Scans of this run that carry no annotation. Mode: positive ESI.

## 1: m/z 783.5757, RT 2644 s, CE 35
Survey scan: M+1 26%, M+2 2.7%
VERY STRONG (>70%) | 502.3640
STRONG (30-70%) | 503.3245, 520.6008, 521.5276, 541.3960
MEDIUM (10-30%) | 600.6486, 643.0837

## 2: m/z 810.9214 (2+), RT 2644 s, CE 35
VERY STRONG (>70%) | 680.0618, 736.3832, 737.0175
MEDIUM (10-30%) | 666.0404, 722.6323, 788.0626, 793.1388, 1065.4503, 1164.5630, 1165.5015, 1221.4856
WEAK (<10%) | 680.9804, 727.5768, 788.8396, 793.8797, 994.4158, 1066.5767, 1222.4985

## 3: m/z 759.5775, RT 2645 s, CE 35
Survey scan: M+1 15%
VERY STRONG (>70%) | 496.3804, 502.4070
STRONG (30-70%) | 455.2862, 478.4083, 497.1642
MEDIUM (10-30%) | 275.0712, 449.3760, 456.3132, 479.5529, 503.1675, 520.8870, 575.1130, 575.8846, 597.4064, 735.4355
WEAK (<10%) | 421.8322, 465.4681, 576.5223

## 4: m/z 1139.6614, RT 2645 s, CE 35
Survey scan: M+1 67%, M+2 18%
VERY STRONG (>70%) | 1081.5743
STRONG (30-70%) | 1121.5454

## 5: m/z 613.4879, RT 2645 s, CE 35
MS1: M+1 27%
VERY STRONG (>70%) | 595.4830
STRONG (30-70%) | 448.1052, 521.4415
MEDIUM (10-30%) | 337.2468, 503.4416, 539.4174, 543.3670
WEAK (<10%) | 241.2234, 357.2014, 411.4341, 449.3513, 451.4427, 475.2902, 489.4067, 517.2874, 557.4058, 571.4323, 577.6375

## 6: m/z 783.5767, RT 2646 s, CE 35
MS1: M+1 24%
VERY STRONG (>70%) | 502.3665, 503.9028
WEAK (<10%) | 309.7982, 472.3267, 520.5335, 600.1214, 642.3416, 671.6474

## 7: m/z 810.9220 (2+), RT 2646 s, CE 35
VERY STRONG (>70%) | 736.3021, 736.9793
STRONG (30-70%) | 679.7991, 680.4503, 1164.5508
MEDIUM (10-30%) | 666.1365, 722.5959, 788.0839, 793.6450, 1065.4532, 1165.5116, 1221.5192
WEAK (<10%) | 727.7112, 728.4926, 792.8285, 994.5508, 1166.5371, 1222.5969

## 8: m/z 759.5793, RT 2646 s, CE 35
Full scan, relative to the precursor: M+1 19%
VERY STRONG (>70%) | 496.4772, 503.4642
STRONG (30-70%) | 455.2401, 478.5536, 502.3105, 574.4893, 674.0097
MEDIUM (10-30%) | 466.2559, 497.1185, 575.3801, 595.2496, 735.1596, 741.5333, 749.4754
WEAK (<10%) | 280.9108, 587.4854, 599.6712, 703.4490

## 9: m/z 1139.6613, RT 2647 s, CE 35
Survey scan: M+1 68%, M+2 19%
VERY STRONG (>70%) | 1081.5114
STRONG (30-70%) | 1121.6332
WEAK (<10%) | 1010.5596

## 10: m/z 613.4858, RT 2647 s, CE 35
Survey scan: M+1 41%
VERY STRONG (>70%) | 595.4407
STRONG (30-70%) | 448.1183, 521.4426, 539.4893
MEDIUM (10-30%) | 335.1868, 337.2697, 489.5117, 503.3888
WEAK (<10%) | 333.3054, 397.2970, 399.1703, 401.3386, 449.2834, 451.2294, 461.3473, 529.4397, 557.4511, 577.5140

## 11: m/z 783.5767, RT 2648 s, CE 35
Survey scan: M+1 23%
VERY STRONG (>70%) | 502.4810, 503.3492
STRONG (30-70%) | 520.2485, 521.3297
MEDIUM (10-30%) | 373.1945
WEAK (<10%) | 600.6152, 723.5962

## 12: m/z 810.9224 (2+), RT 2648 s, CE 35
VERY STRONG (>70%) | 736.5657
STRONG (30-70%) | 680.0771
MEDIUM (10-30%) | 666.0563, 722.6076, 788.0999, 793.3098, 1164.5308
WEAK (<10%) | 680.9144, 728.1611, 737.4093, 1065.5083, 1066.4744, 1165.5354, 1221.5071, 1222.5402

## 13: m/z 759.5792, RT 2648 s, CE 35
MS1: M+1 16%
VERY STRONG (>70%) | 502.2278, 503.3250
STRONG (30-70%) | 455.3120, 478.2912, 496.2617
MEDIUM (10-30%) | 281.2018, 282.3227, 352.1482, 410.2274, 479.3549, 520.4451, 576.5214, 618.3965, 630.6422, 647.5079, 690.8942, 733.3208, 735.3149

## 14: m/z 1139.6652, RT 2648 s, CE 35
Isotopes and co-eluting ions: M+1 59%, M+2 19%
VERY STRONG (>70%) | 1081.5359
STRONG (30-70%) | 1121.5648
WEAK (<10%) | 1010.5372, 1082.7109

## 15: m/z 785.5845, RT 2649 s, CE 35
VERY STRONG (>70%) | 553.5599
MEDIUM (10-30%) | 455.2336, 502.6016, 503.3710, 504.2711, 505.4810, 600.4305, 644.1599, 704.3304, 729.6343
WEAK (<10%) | 296.1876, 490.3874, 522.4558, 549.0436, 654.2985, 672.0252, 690.2037, 739.3007

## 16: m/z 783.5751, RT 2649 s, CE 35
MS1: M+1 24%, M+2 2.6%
VERY STRONG (>70%) | 502.6036
STRONG (30-70%) | 503.4299
MEDIUM (10-30%) | 520.1908, 521.3271, 765.5134
WEAK (<10%) | 522.3336, 600.6382

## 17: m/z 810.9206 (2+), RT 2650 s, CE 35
VERY STRONG (>70%) | 680.0528, 736.2816, 736.9941
STRONG (30-70%) | 788.0416, 1164.4873
MEDIUM (10-30%) | 666.0853, 722.6017, 793.1718, 1065.4351, 1165.5354, 1221.4922
WEAK (<10%) | 680.9920, 727.6201, 788.9136, 994.4720, 1066.5632, 1166.5316, 1222.5623

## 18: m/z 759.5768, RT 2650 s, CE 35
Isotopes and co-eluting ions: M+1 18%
VERY STRONG (>70%) | 502.3409
STRONG (30-70%) | 455.1830, 478.3674, 479.4941, 496.3477, 503.4680, 735.0542
MEDIUM (10-30%) | 365.3164, 402.7970, 465.2255, 520.5180, 553.5458, 573.2126, 574.5172, 621.1719, 715.2684, 737.4826, 739.8015

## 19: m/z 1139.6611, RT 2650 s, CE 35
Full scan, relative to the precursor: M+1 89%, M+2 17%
VERY STRONG (>70%) | 1081.5686
STRONG (30-70%) | 1121.6140
WEAK (<10%) | 1010.5502

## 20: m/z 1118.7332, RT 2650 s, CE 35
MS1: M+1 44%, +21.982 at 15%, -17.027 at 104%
VERY STRONG (>70%) | 1008.3425
STRONG (30-70%) | 485.2509, 651.5211, 800.3536, 877.9384, 983.5543
MEDIUM (10-30%) | 663.3790, 665.9766, 834.3522, 1064.7041

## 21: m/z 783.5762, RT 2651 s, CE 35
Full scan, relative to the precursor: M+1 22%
VERY STRONG (>70%) | 502.4634, 520.4646
STRONG (30-70%) | 521.3605, 599.5307, 600.6921
MEDIUM (10-30%) | 442.8384, 503.0808, 723.2453
WEAK (<10%) | 598.4490

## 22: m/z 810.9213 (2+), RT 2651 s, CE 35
VERY STRONG (>70%) | 736.5968
STRONG (30-70%) | 680.0578
MEDIUM (10-30%) | 666.0304, 722.5956, 737.4240, 788.0926, 1164.4905
WEAK (<10%) | 680.9197, 727.5515, 793.2191, 794.0033, 994.4402, 1065.4896, 1165.4927, 1221.5402, 1222.5332

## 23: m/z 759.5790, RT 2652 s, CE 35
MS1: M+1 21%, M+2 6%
VERY STRONG (>70%) | 496.3594, 502.5062
STRONG (30-70%) | 497.4101, 503.2149
MEDIUM (10-30%) | 430.2449, 478.4658, 519.0806, 521.4529, 535.5437, 545.2484, 574.2700, 576.4482, 717.5996, 735.0855, 736.2756
WEAK (<10%) | 281.8372, 479.2267, 599.6935

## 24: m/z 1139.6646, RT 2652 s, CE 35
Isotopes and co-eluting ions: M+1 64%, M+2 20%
VERY STRONG (>70%) | 1081.5547
STRONG (30-70%) | 1121.5831
WEAK (<10%) | 1010.4905, 1082.5410

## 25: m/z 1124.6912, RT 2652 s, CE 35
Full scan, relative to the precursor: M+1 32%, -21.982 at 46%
VERY STRONG (>70%) | 1066.6479
MEDIUM (10-30%) | 1065.8408, 1106.6395
WEAK (<10%) | 995.5282, 1038.7067, 1105.9253

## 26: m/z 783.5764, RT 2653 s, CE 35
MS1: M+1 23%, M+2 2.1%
VERY STRONG (>70%) | 502.2612, 503.3173, 520.3721, 521.4701
STRONG (30-70%) | 766.7727
MEDIUM (10-30%) | 373.1494, 599.6537, 642.3177, 741.5113
WEAK (<10%) | 444.5340

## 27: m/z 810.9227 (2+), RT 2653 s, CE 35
VERY STRONG (>70%) | 736.3032, 736.9551
STRONG (30-70%) | 679.7842, 680.4850, 1164.5353
MEDIUM (10-30%) | 665.8287, 666.4725, 722.6074, 787.8766, 788.5750, 793.6627, 1065.3828, 1066.4038, 1165.5071, 1221.4987
WEAK (<10%) | 727.6552, 994.3679, 1222.5760

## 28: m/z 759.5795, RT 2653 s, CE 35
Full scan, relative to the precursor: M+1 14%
VERY STRONG (>70%) | 502.3116, 599.3861
STRONG (30-70%) | 471.9082, 478.4328, 496.6674, 497.4128, 723.2819, 734.8101, 739.6180
MEDIUM (10-30%) | 342.1345, 535.4634, 574.3193, 576.1321, 612.4754, 643.5324, 735.4839
WEAK (<10%) | 479.2954, 508.0895

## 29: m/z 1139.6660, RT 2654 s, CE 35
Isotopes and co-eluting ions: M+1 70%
VERY STRONG (>70%) | 1081.5499
STRONG (30-70%) | 1121.5864

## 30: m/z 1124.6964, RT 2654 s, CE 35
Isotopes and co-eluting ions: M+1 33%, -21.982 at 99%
VERY STRONG (>70%) | 1066.5371
MEDIUM (10-30%) | 1106.6350
WEAK (<10%) | 995.6085, 1067.6345

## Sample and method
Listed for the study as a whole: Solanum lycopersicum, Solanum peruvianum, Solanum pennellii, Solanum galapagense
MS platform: LTQ-FT (Thermo Fisher Scientific)
Run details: cultivar: LA3858; tissue: fruit; organism: Solanum peruvianum
Study: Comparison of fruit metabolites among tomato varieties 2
